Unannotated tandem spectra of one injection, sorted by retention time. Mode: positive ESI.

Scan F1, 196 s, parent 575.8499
| m/z | rel. int. |
|---|---|
| 133.0848 | 24 |
| 365.1353 | 8 |
| 393.2083 | 6 |
| 437.2342 | 5 |
| 556.3025 | 4 |
| 567.3273 | 32 |
| 567.8304 | 22 |
| 568.3287 | 9 |
| 568.8397 | 5 |
| 575.8428 | 100 |

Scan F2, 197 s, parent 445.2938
| m/z | rel. int. |
|---|---|
| 133.0845 | 17 |
| 177.1101 | 16 |
| 428.2610 | 34 |
| 436.7736 | 100 |
| 437.2358 | 18 |
| 437.2762 | 41 |
| 437.7756 | 15 |
| 439.2517 | 92 |
| 439.7520 | 36 |
| 445.2880 | 51 |

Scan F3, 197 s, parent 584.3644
| m/z | rel. int. |
|---|---|
| 133.0848 | 32 |
| 349.1808 | 21 |
| 393.2068 | 21 |
| 437.2331 | 19 |
| 567.3302 | 22 |
| 575.8418 | 97 |
| 576.3423 | 68 |
| 576.8467 | 26 |
| 578.3204 | 100 |
| 578.8217 | 55 |

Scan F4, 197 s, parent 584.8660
| m/z | rel. int. |
|---|---|
| 133.0845 | 28 |
| 305.1545 | 19 |
| 393.2086 | 18 |
| 437.2344 | 25 |
| 567.3271 | 24 |
| 575.8425 | 77 |
| 576.3424 | 52 |
| 576.8424 | 23 |
| 578.3210 | 100 |
| 578.8232 | 45 |

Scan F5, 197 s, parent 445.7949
| m/z | rel. int. |
|---|---|
| 133.0845 | 19 |
| 177.1100 | 16 |
| 254.1395 | 11 |
| 428.2601 | 24 |
| 428.7594 | 15 |
| 436.7744 | 100 |
| 437.2736 | 44 |
| 437.7762 | 20 |
| 439.2499 | 82 |
| 439.7539 | 42 |

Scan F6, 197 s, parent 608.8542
| m/z | rel. int. |
|---|---|
| 133.0852 | 30 |
| 177.1107 | 18 |
| 305.1563 | 16 |
| 597.8563 | 44 |
| 598.3616 | 18 |
| 600.3319 | 34 |
| 600.8387 | 27 |
| 606.3681 | 49 |
| 606.8686 | 29 |
| 608.8472 | 100 |

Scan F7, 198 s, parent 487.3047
| m/z | rel. int. |
|---|---|
| 133.0848 | 11 |
| 437.2355 | 8 |
| 470.2699 | 13 |
| 478.7839 | 100 |
| 479.2849 | 41 |
| 479.7821 | 12 |
| 481.2620 | 91 |
| 481.7636 | 28 |
| 482.2636 | 8 |
| 487.2976 | 88 |

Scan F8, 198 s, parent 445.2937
| m/z | rel. int. |
|---|---|
| 133.0844 | 35 |
| 177.1107 | 21 |
| 210.1142 | 13 |
| 428.2608 | 36 |
| 436.7740 | 100 |
| 437.2365 | 19 |
| 437.2768 | 53 |
| 437.7748 | 14 |
| 439.2515 | 88 |
| 439.7537 | 36 |

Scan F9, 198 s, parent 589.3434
| m/z | rel. int. |
|---|---|
| 133.0849 | 11 |
| 437.2361 | 3 |
| 578.3196 | 8 |
| 578.8182 | 6 |
| 579.3275 | 3 |
| 586.3004 | 3 |
| 586.8306 | 10 |
| 587.3336 | 15 |
| 587.8329 | 4 |
| 589.3414 | 100 |

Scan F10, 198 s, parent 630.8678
| m/z | rel. int. |
|---|---|
| 133.0845 | 14 |
| 393.2071 | 13 |
| 437.2370 | 10 |
| 619.8657 | 20 |
| 620.3702 | 15 |
| 622.3456 | 23 |
| 622.8450 | 16 |
| 628.3823 | 27 |
| 628.8846 | 33 |
| 630.8588 | 100 |

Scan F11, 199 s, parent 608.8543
| m/z | rel. int. |
|---|---|
| 133.0844 | 28 |
| 393.2070 | 18 |
| 597.8545 | 58 |
| 598.3568 | 51 |
| 598.8586 | 24 |
| 600.3337 | 100 |
| 600.8339 | 42 |
| 601.3345 | 21 |
| 606.3691 | 88 |
| 606.8699 | 84 |

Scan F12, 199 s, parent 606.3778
| m/z | rel. int. |
|---|---|
| 133.0848 | 19 |
| 437.2341 | 16 |
| 589.3413 | 17 |
| 597.8578 | 60 |
| 598.3580 | 34 |
| 598.8595 | 16 |
| 600.3340 | 60 |
| 600.8347 | 31 |
| 601.3364 | 14 |
| 606.3695 | 100 |

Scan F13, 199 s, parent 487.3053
| m/z | rel. int. |
|---|---|
| 133.0841 | 17 |
| 177.1097 | 12 |
| 470.2710 | 19 |
| 478.7841 | 100 |
| 479.2866 | 54 |
| 479.7863 | 19 |
| 481.2612 | 75 |
| 481.7629 | 40 |
| 482.2640 | 13 |
| 487.2983 | 78 |

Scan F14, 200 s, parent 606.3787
| m/z | rel. int. |
|---|---|
| 133.0853 | 21 |
| 349.1794 | 14 |
| 393.2086 | 13 |
| 437.2339 | 15 |
| 597.8557 | 52 |
| 598.3586 | 29 |
| 600.3341 | 52 |
| 600.8356 | 28 |
| 601.3369 | 11 |
| 606.3701 | 100 |

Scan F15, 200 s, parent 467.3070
| m/z | rel. int. |
|---|---|
| 133.0843 | 29 |
| 177.1102 | 11 |
| 221.1343 | 12 |
| 450.2731 | 21 |
| 456.7712 | 10 |
| 458.7860 | 100 |
| 459.2870 | 47 |
| 459.7877 | 13 |
| 461.2647 | 71 |
| 461.7667 | 35 |

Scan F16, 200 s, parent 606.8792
| m/z | rel. int. |
|---|---|
| 133.0844 | 57 |
| 393.2094 | 32 |
| 437.2314 | 41 |
| 597.8555 | 84 |
| 598.3571 | 58 |
| 598.8597 | 34 |
| 599.3627 | 30 |
| 600.3312 | 79 |
| 600.8344 | 46 |
| 606.8703 | 100 |

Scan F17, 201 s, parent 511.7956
| m/z | rel. int. |
|---|---|
| 133.0855 | 24 |
| 492.2838 | 17 |
| 500.7988 | 72 |
| 501.2981 | 44 |
| 501.7978 | 19 |
| 503.2750 | 99 |
| 503.7764 | 63 |
| 504.2787 | 18 |
| 509.3108 | 100 |
| 509.8109 | 57 |

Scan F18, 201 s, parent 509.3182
| m/z | rel. int. |
|---|---|
| 133.0852 | 11 |
| 437.2287 | 9 |
| 481.2649 | 9 |
| 492.2826 | 13 |
| 500.7975 | 67 |
| 501.2990 | 30 |
| 501.8017 | 13 |
| 503.2766 | 57 |
| 503.7783 | 20 |
| 509.3116 | 100 |

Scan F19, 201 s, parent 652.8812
| m/z | rel. int. |
|---|---|
| 133.0847 | 24 |
| 177.1111 | 13 |
| 283.1727 | 13 |
| 437.2338 | 13 |
| 642.3839 | 14 |
| 644.3627 | 13 |
| 644.8593 | 13 |
| 650.3932 | 36 |
| 650.8997 | 36 |
| 652.8725 | 100 |

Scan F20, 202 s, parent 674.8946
| m/z | rel. int. |
|---|---|
| 133.0851 | 29 |
| 393.2079 | 22 |
| 437.2369 | 24 |
| 481.2590 | 21 |
| 525.2836 | 16 |
| 663.8936 | 35 |
| 664.3951 | 19 |
| 666.3741 | 32 |
| 672.4092 | 100 |
| 672.9120 | 63 |

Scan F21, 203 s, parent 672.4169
| m/z | rel. int. |
|---|---|
| 133.0839 | 100 |
| 177.1103 | 35 |
| 349.1817 | 64 |
| 437.2345 | 44 |
| 481.2589 | 44 |
| 525.2881 | 46 |
| 663.8947 | 73 |
| 664.3917 | 43 |
| 666.3712 | 79 |
| 666.8781 | 32 |

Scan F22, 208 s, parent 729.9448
| m/z | rel. int. |
|---|---|
| 133.0856 | 16 |
| 177.1110 | 10 |
| 305.1550 | 6 |
| 349.1782 | 7 |
| 371.2268 | 5 |
| 437.2353 | 7 |
| 481.2592 | 7 |
| 699.3785 | 6 |
| 721.4229 | 6 |
| 729.9371 | 100 |

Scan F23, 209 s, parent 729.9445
| m/z | rel. int. |
|---|---|
| 133.0850 | 20 |
| 177.1109 | 7 |
| 393.2030 | 6 |
| 721.4153 | 7 |
| 726.3658 | 8 |
| 726.8945 | 15 |
| 727.3923 | 10 |
| 727.9016 | 9 |
| 728.3906 | 6 |
| 729.9349 | 100 |

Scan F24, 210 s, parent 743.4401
| m/z | rel. int. |
|---|---|
| 133.0847 | 9 |
| 437.2346 | 7 |
| 481.2619 | 8 |
| 525.2888 | 7 |
| 732.4099 | 7 |
| 732.9136 | 10 |
| 740.3961 | 21 |
| 740.9241 | 100 |
| 741.4276 | 67 |
| 741.9279 | 32 |

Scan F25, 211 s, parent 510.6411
| m/z | rel. int. |
|---|---|
| 133.0850 | 100 |
| 177.1108 | 72 |
| 221.1367 | 27 |
| 283.1764 | 27 |
| 327.1991 | 30 |
| 371.2264 | 40 |
| 415.2534 | 29 |
| 459.2778 | 26 |
| 503.2891 | 37 |
| 508.9549 | 36 |

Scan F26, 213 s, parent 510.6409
| m/z | rel. int. |
|---|---|
| 133.0850 | 100 |
| 177.1107 | 61 |
| 239.1477 | 38 |
| 283.1734 | 37 |
| 327.2021 | 28 |
| 371.2262 | 33 |
| 415.2524 | 30 |
| 459.2786 | 40 |
| 503.2919 | 27 |
| 508.9593 | 27 |

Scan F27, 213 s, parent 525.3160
| m/z | rel. int. |
|---|---|
| 133.0855 | 100 |
| 177.1120 | 48 |
| 221.1360 | 44 |
| 459.2766 | 37 |
| 516.3048 | 57 |
| 517.9584 | 92 |
| 518.2958 | 60 |
| 521.9843 | 41 |
| 523.2822 | 38 |
| 523.6326 | 84 |

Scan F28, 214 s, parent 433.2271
| m/z | rel. int. |
|---|---|
| 107.0478 | 37 |
| 131.0477 | 33 |
| 157.0593 | 15 |
| 213.1240 | 14 |
| 307.1690 | 100 |
| 308.1719 | 35 |
| 349.1772 | 29 |
| 361.1797 | 24 |
| 362.1833 | 16 |
| 379.1966 | 23 |

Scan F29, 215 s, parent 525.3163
| m/z | rel. int. |
|---|---|
| 133.0851 | 60 |
| 177.1108 | 27 |
| 221.1374 | 14 |
| 327.1995 | 16 |
| 371.2249 | 16 |
| 415.2515 | 17 |
| 459.2767 | 19 |
| 503.3043 | 14 |
| 523.6362 | 15 |
| 525.3092 | 100 |

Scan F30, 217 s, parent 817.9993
| m/z | rel. int. |
|---|---|
| 133.0854 | 26 |
| 177.1117 | 19 |
| 221.1362 | 9 |
| 225.1097 | 7 |
| 327.2007 | 8 |
| 349.1791 | 6 |
| 437.2368 | 11 |
| 551.3030 | 6 |
| 569.3068 | 6 |
| 817.9875 | 100 |

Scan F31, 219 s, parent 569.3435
| m/z | rel. int. |
|---|---|
| 133.0849 | 100 |
| 177.1112 | 68 |
| 221.1380 | 31 |
| 283.1750 | 29 |
| 327.2007 | 42 |
| 371.2269 | 34 |
| 415.2513 | 30 |
| 459.2773 | 31 |
| 566.3460 | 33 |
| 567.6619 | 50 |

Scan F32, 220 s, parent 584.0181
| m/z | rel. int. |
|---|---|
| 133.0852 | 100 |
| 177.1105 | 79 |
| 221.1393 | 31 |
| 283.1745 | 29 |
| 415.2515 | 24 |
| 569.3156 | 25 |
| 580.6846 | 67 |
| 581.0162 | 34 |
| 581.3556 | 27 |
| 582.3364 | 92 |

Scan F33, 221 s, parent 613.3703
| m/z | rel. int. |
|---|---|
| 133.0852 | 96 |
| 177.1107 | 55 |
| 459.2745 | 37 |
| 604.6920 | 49 |
| 606.3483 | 41 |
| 610.0367 | 54 |
| 610.3723 | 62 |
| 610.7089 | 40 |
| 611.3318 | 46 |
| 611.6890 | 100 |

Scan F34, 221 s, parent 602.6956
| m/z | rel. int. |
|---|---|
| 133.0847 | 46 |
| 481.2619 | 35 |
| 595.3617 | 57 |
| 596.0275 | 29 |
| 597.0101 | 41 |
| 597.3452 | 41 |
| 597.6840 | 35 |
| 599.0086 | 34 |
| 601.0364 | 46 |
| 602.6879 | 100 |

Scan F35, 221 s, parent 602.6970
| m/z | rel. int. |
|---|---|
| 133.0847 | 100 |
| 177.1127 | 45 |
| 393.2055 | 33 |
| 481.2569 | 33 |
| 597.0087 | 63 |
| 597.3457 | 55 |
| 597.6816 | 40 |
| 599.0168 | 57 |
| 599.3527 | 91 |
| 601.0377 | 50 |

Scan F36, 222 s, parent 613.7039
| m/z | rel. int. |
|---|---|
| 113.0574 | 16 |
| 133.0848 | 45 |
| 177.1102 | 24 |
| 569.3131 | 14 |
| 606.0075 | 17 |
| 610.0378 | 23 |
| 610.7032 | 21 |
| 611.6873 | 64 |
| 612.0264 | 58 |
| 613.6962 | 100 |

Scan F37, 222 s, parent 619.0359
| m/z | rel. int. |
|---|---|
| 133.0849 | 39 |
| 393.2092 | 36 |
| 525.2899 | 40 |
| 569.3165 | 44 |
| 612.0181 | 44 |
| 612.3525 | 38 |
| 613.3409 | 36 |
| 613.6808 | 36 |
| 617.3605 | 100 |
| 619.0294 | 95 |

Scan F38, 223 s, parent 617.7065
| m/z | rel. int. |
|---|---|
| 133.0854 | 100 |
| 177.1107 | 68 |
| 525.2861 | 57 |
| 610.0402 | 61 |
| 611.6868 | 91 |
| 612.0257 | 60 |
| 612.3532 | 52 |
| 613.3400 | 53 |
| 614.0255 | 74 |
| 614.3578 | 64 |

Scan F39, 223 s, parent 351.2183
| m/z | rel. int. |
|---|---|
| 105.0685 | 37 |
| 193.1225 | 33 |
| 228.1445 | 40 |
| 241.1320 | 35 |
| 285.0810 | 37 |
| 293.0923 | 35 |
| 311.1254 | 38 |
| 335.2286 | 41 |
| 349.1664 | 63 |
| 349.2012 | 100 |

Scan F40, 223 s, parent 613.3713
| m/z | rel. int. |
|---|---|
| 133.0853 | 100 |
| 177.1125 | 44 |
| 221.1403 | 37 |
| 305.1553 | 28 |
| 327.2006 | 36 |
| 481.2575 | 29 |
| 519.2957 | 28 |
| 584.3516 | 27 |
| 610.0353 | 68 |
| 611.3392 | 38 |

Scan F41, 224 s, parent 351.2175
| m/z | rel. int. |
|---|---|
| 119.0862 | 4 |
| 175.1073 | 4 |
| 212.1094 | 6 |
| 223.1393 | 4 |
| 256.8410 | 5 |
| 289.1844 | 6 |
| 317.2289 | 4 |
| 331.1894 | 5 |
| 349.1954 | 16 |
| 351.2127 | 100 |

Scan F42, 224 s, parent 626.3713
| m/z | rel. int. |
|---|---|
| 133.0849 | 100 |
| 177.1104 | 81 |
| 209.0798 | 61 |
| 283.1728 | 59 |
| 393.2061 | 52 |
| 503.3007 | 39 |
| 613.3550 | 46 |
| 619.0356 | 41 |
| 619.3813 | 46 |
| 624.7106 | 67 |

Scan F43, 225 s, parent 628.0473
| m/z | rel. int. |
|---|---|
| 133.0836 | 100 |
| 177.1089 | 37 |
| 209.0806 | 68 |
| 221.1389 | 38 |
| 305.1547 | 35 |
| 569.3079 | 48 |
| 619.3694 | 44 |
| 624.6997 | 39 |
| 625.3328 | 39 |
| 626.3653 | 54 |

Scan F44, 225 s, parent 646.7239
| m/z | rel. int. |
|---|---|
| 133.0835 | 47 |
| 177.1105 | 47 |
| 393.2104 | 37 |
| 525.2847 | 38 |
| 639.3883 | 38 |
| 641.3747 | 35 |
| 643.0386 | 56 |
| 643.3761 | 65 |
| 645.0565 | 41 |
| 646.7160 | 100 |

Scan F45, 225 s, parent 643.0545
| m/z | rel. int. |
|---|---|
| 131.0709 | 22 |
| 133.0849 | 100 |
| 177.1116 | 28 |
| 283.1746 | 21 |
| 635.6992 | 28 |
| 639.7225 | 24 |
| 640.0508 | 22 |
| 640.3725 | 23 |
| 641.0361 | 50 |
| 641.3747 | 30 |

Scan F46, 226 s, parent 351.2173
| m/z | rel. int. |
|---|---|
| 125.0967 | 3 |
| 169.0802 | 3 |
| 178.1300 | 2 |
| 183.1374 | 2 |
| 211.1311 | 3 |
| 215.1402 | 3 |
| 233.1477 | 2 |
| 349.1628 | 3 |
| 349.1944 | 19 |
| 351.2123 | 100 |

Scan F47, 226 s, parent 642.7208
| m/z | rel. int. |
|---|---|
| 133.0835 | 49 |
| 177.1096 | 29 |
| 283.1631 | 20 |
| 305.1562 | 19 |
| 371.2255 | 19 |
| 569.3116 | 26 |
| 613.3477 | 21 |
| 639.7213 | 25 |
| 640.1135 | 21 |
| 642.7113 | 100 |

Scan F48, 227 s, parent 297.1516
| m/z | rel. int. |
|---|---|
| 181.0607 | 21 |
| 209.1147 | 46 |
| 211.0711 | 28 |
| 223.0732 | 26 |
| 237.0907 | 71 |
| 251.1080 | 25 |
| 257.2468 | 63 |
| 261.1258 | 31 |
| 279.1366 | 100 |
| 280.1383 | 25 |

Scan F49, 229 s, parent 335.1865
| m/z | rel. int. |
|---|---|
| 150.0632 | 79 |
| 179.1051 | 43 |
| 193.0838 | 43 |
| 214.1178 | 48 |
| 224.0053 | 52 |
| 262.2185 | 48 |
| 262.7113 | 45 |
| 295.0663 | 45 |
| 333.1589 | 61 |
| 333.2088 | 100 |

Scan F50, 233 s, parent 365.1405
| m/z | rel. int. |
|---|---|
| 109.0698 | 36 |
| 131.0854 | 26 |
| 165.0826 | 35 |
| 165.1328 | 27 |
| 167.0657 | 41 |
| 232.0896 | 34 |
| 243.0933 | 42 |
| 291.1510 | 29 |
| 363.1758 | 32 |
| 363.2101 | 100 |

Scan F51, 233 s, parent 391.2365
| m/z | rel. int. |
|---|---|
| 125.0943 | 13 |
| 213.1108 | 14 |
| 217.1428 | 24 |
| 227.1262 | 18 |
| 245.1382 | 14 |
| 283.1517 | 12 |
| 355.2106 | 18 |
| 373.2225 | 100 |
| 374.2257 | 18 |
| 389.1890 | 20 |

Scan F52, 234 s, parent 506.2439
| m/z | rel. int. |
|---|---|
| 107.0471 | 17 |
| 122.0342 | 13 |
| 169.0983 | 11 |
| 175.0732 | 11 |
| 235.0740 | 13 |
| 309.1476 | 100 |
| 310.1501 | 29 |
| 311.1580 | 15 |
| 471.2075 | 20 |
| 477.1339 | 11 |

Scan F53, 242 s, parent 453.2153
| m/z | rel. int. |
|---|---|
| 100.9844 | 16 |
| 217.1133 | 18 |
| 219.1364 | 17 |
| 245.1437 | 17 |
| 337.1573 | 17 |
| 433.1991 | 36 |
| 434.2106 | 30 |
| 451.2041 | 21 |
| 451.2620 | 68 |
| 453.2092 | 100 |

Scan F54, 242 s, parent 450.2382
| m/z | rel. int. |
|---|---|
| 133.0863 | 11 |
| 309.1647 | 19 |
| 335.1767 | 11 |
| 431.1948 | 18 |
| 433.2080 | 100 |
| 434.2049 | 30 |
| 435.2209 | 14 |
| 447.2907 | 25 |
| 448.2984 | 13 |
| 450.2337 | 13 |

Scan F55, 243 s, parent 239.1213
| m/z | rel. int. |
|---|---|
| 105.0330 | 23 |
| 106.0352 | 3 |
| 117.0892 | 9 |
| 118.0917 | 3 |
| 163.0746 | 100 |
| 164.0768 | 8 |
| 165.0775 | 2 |

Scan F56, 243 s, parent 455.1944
| m/z | rel. int. |
|---|---|
| 224.0938 | 8 |
| 231.1395 | 8 |
| 235.1709 | 8 |
| 261.1059 | 10 |
| 287.1461 | 8 |
| 357.7790 | 9 |
| 441.3016 | 9 |
| 452.2705 | 11 |
| 453.2090 | 100 |
| 453.2777 | 9 |

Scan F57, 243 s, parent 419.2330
| m/z | rel. int. |
|---|---|
| 213.1116 | 32 |
| 227.1260 | 81 |
| 231.1203 | 23 |
| 245.1376 | 33 |
| 383.2083 | 28 |
| 384.2059 | 14 |
| 401.2155 | 100 |
| 402.2150 | 30 |
| 403.2228 | 11 |
| 419.2356 | 16 |

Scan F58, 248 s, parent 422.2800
| m/z | rel. int. |
|---|---|
| 97.0986 | 11 |
| 171.1002 | 8 |
| 175.1126 | 8 |
| 217.1441 | 25 |
| 227.1265 | 12 |
| 369.2316 | 12 |
| 370.2278 | 8 |
| 387.2368 | 100 |
| 388.2366 | 18 |
| 389.2435 | 11 |

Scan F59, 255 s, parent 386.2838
| m/z | rel. int. |
|---|---|
| 136.0822 | 11 |
| 141.0914 | 7 |
| 156.0731 | 6 |
| 182.0912 | 15 |
| 263.1530 | 6 |
| 327.1855 | 8 |
| 340.2737 | 6 |
| 363.0478 | 6 |
| 384.2363 | 9 |
| 386.2787 | 100 |

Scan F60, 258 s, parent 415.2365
| m/z | rel. int. |
|---|---|
| 125.0976 | 8 |
| 171.1016 | 18 |
| 189.1134 | 17 |
| 227.1260 | 27 |
| 228.1328 | 7 |
| 361.2345 | 7 |
| 379.2393 | 5 |
| 397.2220 | 12 |
| 401.2488 | 5 |
| 415.2313 | 100 |

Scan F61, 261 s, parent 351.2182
| m/z | rel. int. |
|---|---|
| 124.1393 | 34 |
| 135.1198 | 34 |
| 137.0936 | 36 |
| 155.1010 | 34 |
| 205.0548 | 39 |
| 213.1270 | 37 |
| 220.1764 | 40 |
| 221.1125 | 36 |
| 313.1522 | 36 |
| 349.1939 | 100 |

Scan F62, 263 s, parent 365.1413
| m/z | rel. int. |
|---|---|
| 111.0470 | 7 |
| 123.0385 | 6 |
| 149.0189 | 6 |
| 174.0986 | 8 |
| 209.0764 | 7 |
| 229.0103 | 6 |
| 265.2084 | 6 |
| 288.1610 | 7 |
| 299.1411 | 6 |
| 365.1361 | 100 |

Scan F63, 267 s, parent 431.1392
| m/z | rel. int. |
|---|---|
| 171.1048 | 65 |
| 270.2340 | 61 |
| 298.2415 | 72 |
| 340.0588 | 67 |
| 343.0422 | 100 |
| 396.2801 | 63 |
| 402.0913 | 63 |
| 412.2556 | 70 |
| 415.2218 | 59 |
| 429.2451 | 85 |

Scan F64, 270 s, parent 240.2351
| m/z | rel. int. |
|---|---|
| 105.0319 | 24 |
| 109.0654 | 16 |
| 121.1014 | 14 |
| 127.1454 | 13 |
| 163.0746 | 100 |
| 163.1431 | 14 |
| 181.1543 | 14 |
| 183.1372 | 14 |
| 206.1578 | 14 |
| 212.1730 | 14 |

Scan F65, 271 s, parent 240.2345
| m/z | rel. int. |
|---|---|
| 105.0331 | 12 |
| 106.0366 | 6 |
| 118.0920 | 5 |
| 123.1146 | 5 |
| 156.1152 | 6 |
| 163.0731 | 24 |
| 165.0890 | 6 |
| 209.1459 | 5 |
| 213.0687 | 5 |
| 240.2306 | 100 |

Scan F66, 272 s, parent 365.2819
| m/z | rel. int. |
|---|---|
| 126.0504 | 33 |
| 240.2307 | 13 |
| 243.0976 | 14 |
| 262.2141 | 100 |
| 263.2173 | 22 |
| 307.2706 | 95 |
| 308.2702 | 39 |
| 321.2876 | 12 |
| 362.7703 | 13 |
| 363.2164 | 14 |

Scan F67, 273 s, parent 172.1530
| m/z | rel. int. |
|---|---|
| 114.0885 | 5 |
| 115.0910 | 6 |
| 122.0834 | 6 |
| 128.1062 | 22 |
| 129.0943 | 6 |
| 137.1075 | 6 |
| 140.1060 | 8 |
| 142.1234 | 11 |
| 170.1548 | 10 |
| 172.1506 | 100 |

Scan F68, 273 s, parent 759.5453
| m/z | rel. int. |
|---|---|
| 240.2311 | 100 |
| 241.2335 | 12 |
| 262.2159 | 6 |
| 283.1576 | 5 |
| 307.2675 | 13 |
| 343.2945 | 55 |
| 344.2987 | 15 |
| 365.2755 | 21 |
| 366.2783 | 10 |
| 611.6808 | 6 |

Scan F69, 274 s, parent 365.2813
| m/z | rel. int. |
|---|---|
| 113.1287 | 2 |
| 126.0525 | 3 |
| 143.1035 | 4 |
| 240.2305 | 21 |
| 241.2288 | 3 |
| 262.2143 | 5 |
| 263.2209 | 5 |
| 307.2694 | 7 |
| 363.2518 | 3 |
| 365.2766 | 100 |

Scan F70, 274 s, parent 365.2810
| m/z | rel. int. |
|---|---|
| 125.0980 | 7 |
| 126.0527 | 16 |
| 167.0690 | 6 |
| 241.1908 | 6 |
| 262.2127 | 33 |
| 277.1757 | 6 |
| 307.2704 | 12 |
| 308.2820 | 7 |
| 349.2103 | 17 |
| 365.2769 | 100 |

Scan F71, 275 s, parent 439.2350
| m/z | rel. int. |
|---|---|
| 97.9703 | 11 |
| 139.0818 | 11 |
| 153.0601 | 9 |
| 228.0995 | 10 |
| 230.0313 | 10 |
| 267.7267 | 9 |
| 302.0745 | 12 |
| 361.1638 | 10 |
| 437.2503 | 11 |
| 439.2287 | 100 |

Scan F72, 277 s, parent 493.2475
| m/z | rel. int. |
|---|---|
| 107.0834 | 10 |
| 153.0797 | 10 |
| 163.1077 | 12 |
| 261.1071 | 9 |
| 272.1757 | 12 |
| 335.0867 | 10 |
| 335.1850 | 10 |
| 392.2591 | 9 |
| 491.2556 | 17 |
| 493.2416 | 100 |

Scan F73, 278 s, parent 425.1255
| m/z | rel. int. |
|---|---|
| 163.9288 | 28 |
| 238.0822 | 25 |
| 305.6891 | 27 |
| 327.9407 | 27 |
| 381.2529 | 27 |
| 395.0753 | 35 |
| 396.0728 | 55 |
| 408.2899 | 25 |
| 410.1002 | 100 |
| 423.2399 | 36 |

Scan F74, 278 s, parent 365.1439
| m/z | rel. int. |
|---|---|
| 105.0318 | 75 |
| 105.0726 | 61 |
| 111.0804 | 69 |
| 135.1174 | 75 |
| 162.0531 | 61 |
| 261.0319 | 67 |
| 262.2121 | 64 |
| 324.1859 | 61 |
| 363.1803 | 67 |
| 363.2487 | 100 |

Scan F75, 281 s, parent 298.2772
| m/z | rel. int. |
|---|---|
| 239.1142 | 14 |
| 240.2312 | 12 |
| 248.2381 | 11 |
| 251.2585 | 11 |
| 257.2478 | 42 |
| 258.2529 | 12 |
| 275.2581 | 24 |
| 280.2619 | 100 |
| 281.2642 | 60 |
| 282.2727 | 10 |

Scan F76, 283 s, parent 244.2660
| m/z | rel. int. |
|---|---|
| 143.1082 | 3 |
| 181.0634 | 3 |
| 201.0645 | 3 |
| 210.0705 | 7 |
| 210.1537 | 4 |
| 223.0829 | 3 |
| 227.1997 | 12 |
| 242.1860 | 3 |
| 242.2832 | 4 |
| 244.2629 | 100 |

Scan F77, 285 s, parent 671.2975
| m/z | rel. int. |
|---|---|
| 149.0553 | 10 |
| 177.1073 | 15 |
| 178.1168 | 9 |
| 272.2569 | 13 |
| 339.8679 | 11 |
| 355.1855 | 11 |
| 365.1361 | 11 |
| 650.3162 | 11 |
| 669.2825 | 14 |
| 671.2912 | 100 |

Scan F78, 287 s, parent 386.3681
| m/z | rel. int. |
|---|---|
| 211.0740 | 10 |
| 251.1219 | 8 |
| 342.1144 | 10 |
| 347.7750 | 10 |
| 351.3285 | 9 |
| 351.8654 | 8 |
| 356.1597 | 9 |
| 367.3524 | 9 |
| 371.2245 | 12 |
| 386.3625 | 100 |

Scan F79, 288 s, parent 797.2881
| m/z | rel. int. |
|---|---|
| 107.0514 | 10 |
| 125.0914 | 10 |
| 365.1349 | 100 |
| 366.1393 | 34 |
| 397.0897 | 14 |
| 425.0886 | 41 |
| 455.1295 | 36 |
| 640.4016 | 10 |
| 713.9230 | 11 |
| 795.3627 | 13 |

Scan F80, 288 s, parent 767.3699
| m/z | rel. int. |
|---|---|
| 133.0822 | 9 |
| 335.2181 | 100 |
| 336.2155 | 14 |
| 337.1035 | 37 |
| 337.1949 | 6 |
| 425.0863 | 9 |
| 455.1306 | 25 |
| 456.1304 | 10 |
| 484.0506 | 7 |
| 757.7645 | 6 |

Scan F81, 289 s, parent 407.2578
| m/z | rel. int. |
|---|---|
| 121.0406 | 18 |
| 122.0460 | 9 |
| 139.0725 | 10 |
| 145.1011 | 9 |
| 267.1578 | 11 |
| 290.0778 | 11 |
| 311.1676 | 8 |
| 389.2413 | 29 |
| 405.2851 | 10 |
| 407.2530 | 100 |

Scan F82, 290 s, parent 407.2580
| m/z | rel. int. |
|---|---|
| 121.0386 | 9 |
| 135.0458 | 6 |
| 167.1005 | 8 |
| 215.1431 | 7 |
| 222.1158 | 7 |
| 249.1221 | 7 |
| 389.2421 | 21 |
| 390.2402 | 9 |
| 405.2187 | 7 |
| 407.2534 | 100 |

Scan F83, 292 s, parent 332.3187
| m/z | rel. int. |
|---|---|
| 98.9834 | 29 |
| 105.0309 | 11 |
| 149.0602 | 39 |
| 174.0514 | 8 |
| 174.9901 | 14 |
| 176.9846 | 12 |
| 270.2836 | 12 |
| 301.0906 | 9 |
| 316.2926 | 9 |
| 332.3152 | 100 |

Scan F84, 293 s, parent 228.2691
| m/z | rel. int. |
|---|---|
| 95.0834 | 13 |
| 123.0761 | 10 |
| 136.9308 | 11 |
| 137.0914 | 10 |
| 149.0529 | 11 |
| 163.9952 | 10 |
| 167.1006 | 12 |
| 189.1126 | 10 |
| 209.1542 | 16 |
| 228.2674 | 100 |

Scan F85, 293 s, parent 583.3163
| m/z | rel. int. |
|---|---|
| 105.0666 | 30 |
| 133.1016 | 30 |
| 171.1417 | 28 |
| 188.0996 | 30 |
| 209.1503 | 40 |
| 213.1590 | 28 |
| 261.1108 | 30 |
| 271.1895 | 34 |
| 518.0554 | 29 |
| 581.3276 | 100 |

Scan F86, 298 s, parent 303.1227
| m/z | rel. int. |
|---|---|
| 123.0408 | 59 |
| 139.0537 | 54 |
| 171.0974 | 54 |
| 189.0414 | 54 |
| 243.0965 | 65 |
| 267.1819 | 73 |
| 268.2605 | 54 |
| 282.1314 | 57 |
| 285.2747 | 100 |
| 287.2774 | 59 |

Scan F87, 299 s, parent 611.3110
| m/z | rel. int. |
|---|---|
| 137.0937 | 69 |
| 139.0771 | 92 |
| 213.1125 | 100 |
| 227.1217 | 67 |
| 267.1625 | 74 |
| 401.2195 | 97 |
| 573.3161 | 87 |
| 593.3562 | 90 |
| 608.3518 | 69 |
| 609.3246 | 92 |

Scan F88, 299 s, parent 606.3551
| m/z | rel. int. |
|---|---|
| 213.1101 | 39 |
| 227.1258 | 58 |
| 383.2029 | 23 |
| 397.2210 | 38 |
| 401.2150 | 100 |
| 402.2156 | 21 |
| 415.2308 | 40 |
| 553.2992 | 23 |
| 571.3068 | 59 |
| 572.3156 | 29 |

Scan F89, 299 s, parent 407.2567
| m/z | rel. int. |
|---|---|
| 107.0855 | 10 |
| 139.0701 | 9 |
| 205.1317 | 9 |
| 233.1143 | 9 |
| 249.1492 | 9 |
| 334.1885 | 9 |
| 389.2394 | 33 |
| 390.2408 | 11 |
| 405.2181 | 12 |
| 407.2543 | 100 |

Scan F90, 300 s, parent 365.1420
| m/z | rel. int. |
|---|---|
| 95.0866 | 36 |
| 105.0707 | 34 |
| 149.0566 | 43 |
| 153.0701 | 38 |
| 163.0774 | 36 |
| 202.1528 | 36 |
| 209.9924 | 43 |
| 311.1993 | 36 |
| 319.1371 | 36 |
| 348.2544 | 100 |

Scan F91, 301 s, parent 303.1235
| m/z | rel. int. |
|---|---|
| 105.0747 | 6 |
| 113.0610 | 5 |
| 160.0826 | 5 |
| 181.0784 | 7 |
| 233.0961 | 6 |
| 240.2285 | 8 |
| 267.1156 | 6 |
| 281.1772 | 6 |
| 301.1750 | 13 |
| 303.1194 | 100 |

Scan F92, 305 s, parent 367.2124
| m/z | rel. int. |
|---|---|
| 121.0443 | 7 |
| 126.0606 | 6 |
| 149.1306 | 7 |
| 187.0730 | 6 |
| 225.1635 | 7 |
| 243.0997 | 8 |
| 332.2216 | 6 |
| 365.1350 | 100 |
| 365.2349 | 12 |
| 367.2079 | 41 |

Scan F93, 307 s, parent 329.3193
| m/z | rel. int. |
|---|---|
| 149.0571 | 4 |
| 268.2623 | 100 |
| 269.2654 | 17 |
| 329.3151 | 26 |

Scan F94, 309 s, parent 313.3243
| m/z | rel. int. |
|---|---|
| 105.0350 | 14 |
| 109.1030 | 11 |
| 149.0628 | 16 |
| 189.1263 | 10 |
| 233.2267 | 11 |
| 268.2617 | 100 |
| 269.2619 | 18 |
| 277.2137 | 10 |
| 279.2228 | 15 |
| 295.2305 | 14 |

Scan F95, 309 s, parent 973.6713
| m/z | rel. int. |
|---|---|
| 268.2628 | 100 |
| 269.2645 | 18 |
| 270.2674 | 9 |
| 371.3242 | 62 |
| 372.3299 | 24 |
| 373.3304 | 7 |
| 559.3262 | 10 |
| 561.3488 | 8 |
| 562.3344 | 7 |
| 563.3513 | 10 |

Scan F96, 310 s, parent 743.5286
| m/z | rel. int. |
|---|---|
| 133.0824 | 17 |
| 268.2597 | 60 |
| 299.1721 | 11 |
| 309.1754 | 11 |
| 329.3150 | 100 |
| 330.3193 | 21 |
| 415.2130 | 18 |
| 432.2295 | 13 |
| 437.1963 | 12 |
| 438.2052 | 11 |

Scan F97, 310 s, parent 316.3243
| m/z | rel. int. |
|---|---|
| 106.0853 | 23 |
| 127.1120 | 17 |
| 149.0238 | 17 |
| 149.0577 | 100 |
| 150.0625 | 21 |
| 268.2546 | 30 |
| 269.2663 | 91 |
| 273.0657 | 19 |
| 313.3198 | 27 |
| 314.3223 | 94 |

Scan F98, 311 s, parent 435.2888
| m/z | rel. int. |
|---|---|
| 119.0854 | 20 |
| 121.0376 | 26 |
| 134.0635 | 8 |
| 135.0756 | 17 |
| 146.1160 | 8 |
| 169.1217 | 8 |
| 417.2700 | 33 |
| 418.2802 | 10 |
| 433.2565 | 9 |
| 435.2834 | 100 |

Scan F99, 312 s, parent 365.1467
| m/z | rel. int. |
|---|---|
| 135.1245 | 92 |
| 142.0780 | 96 |
| 147.0789 | 81 |
| 165.1199 | 81 |
| 221.1512 | 89 |
| 275.1980 | 81 |
| 288.2523 | 100 |
| 302.1577 | 81 |
| 317.1903 | 89 |
| 363.1566 | 85 |

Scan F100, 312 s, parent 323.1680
| m/z | rel. int. |
|---|---|
| 133.0636 | 77 |
| 151.0739 | 78 |
| 176.0821 | 100 |
| 177.0877 | 61 |
| 185.0948 | 48 |
| 229.1209 | 34 |
| 230.1269 | 46 |
| 281.1174 | 47 |
| 321.1068 | 43 |
| 321.2044 | 45 |

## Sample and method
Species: Homo sapiens
Mass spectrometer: maXis
Run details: material: skin swab
Data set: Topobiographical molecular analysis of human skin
